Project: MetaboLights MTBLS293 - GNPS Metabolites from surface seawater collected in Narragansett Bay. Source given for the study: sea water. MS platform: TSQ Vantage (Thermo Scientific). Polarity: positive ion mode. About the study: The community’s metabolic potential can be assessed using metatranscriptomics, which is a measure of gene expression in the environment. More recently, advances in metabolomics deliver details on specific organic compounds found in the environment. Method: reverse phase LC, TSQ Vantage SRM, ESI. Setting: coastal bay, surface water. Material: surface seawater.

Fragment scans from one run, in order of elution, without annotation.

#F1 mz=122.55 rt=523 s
77.083 3 / 78.990 84 / 80.959 13 / 88.916 22
90.000 5 / 94.031 100 / 94.990 93 / 104.069 67
106.012 37 / 111.945 20 / 113.968 10

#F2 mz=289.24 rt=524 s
144.972 37 / 213.086 9 / 215.250 9 / 216.873 22
243.039 26 / 244.034 38 / 247.898 71 / 249.040 18
252.927 23 / 257.244 17 / 261.135 9 / 271.033 100
272.026 14 / 274.220 14

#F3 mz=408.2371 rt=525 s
140.009 5 / 187.120 4 / 218.276 3 / 244.169 21
277.009 7 / 295.204 6 / 313.134 19 / 331.119 100
349.138 4 / 372.208 14 / 390.239 16

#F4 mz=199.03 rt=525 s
68.892 32 / 81.044 37 / 82.903 72 / 92.961 36
94.872 34 / 96.934 76 / 99.951 24 / 107.011 45
110.998 27 / 113.948 26 / 120.971 27 / 128.138 27
157.876 100 / 181.100 40

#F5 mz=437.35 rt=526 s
279.766 4 / 305.146 7 / 323.074 3 / 378.213 6
391.144 18 / 391.946 100 / 401.040 5 / 419.066 13
420.028 5

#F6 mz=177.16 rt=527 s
149.061 3 / 168.054 100

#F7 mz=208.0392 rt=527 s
68.886 6 / 72.056 7 / 139.956 14 / 148.951 16
161.025 6 / 162.122 7 / 166.058 10 / 166.880 100
184.894 28 / 187.062 19 / 190.089 51 / 190.989 7
199.230 11 / 199.840 19

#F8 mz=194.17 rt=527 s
58.017 5 / 134.946 30 / 138.104 4 / 151.807 6
152.886 100 / 165.983 6 / 170.795 4 / 176.033 4
176.991 3

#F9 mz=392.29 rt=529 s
148.983 100 / 149.931 49 / 167.055 31 / 168.032 17
260.743 11 / 261.841 11 / 272.988 3 / 278.912 16
279.904 31 / 307.904 4 / 374.034 10 / 374.957 5
386.007 4

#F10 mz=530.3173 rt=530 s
185.161 4 / 187.112 18 / 212.985 8 / 243.241 6
300.244 7 / 314.071 4 / 318.166 23 / 371.181 14
399.133 100 / 484.357 5 / 512.171 17 / 516.075 4

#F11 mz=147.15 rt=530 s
68.936 100 / 86.941 10 / 98.853 5 / 105.117 5
109.051 5 / 119.091 11 / 125.862 14 / 126.883 23
129.052 11 / 130.048 5 / 134.969 16 / 135.995 47
138.036 71 / 141.135 7

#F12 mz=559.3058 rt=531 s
229.185 3 / 297.306 3 / 331.230 12 / 357.065 16
375.259 5 / 380.834 3 / 428.149 9 / 442.374 5
459.844 4 / 470.073 100 / 506.335 4 / 512.754 5
540.839 4 / 541.376 9
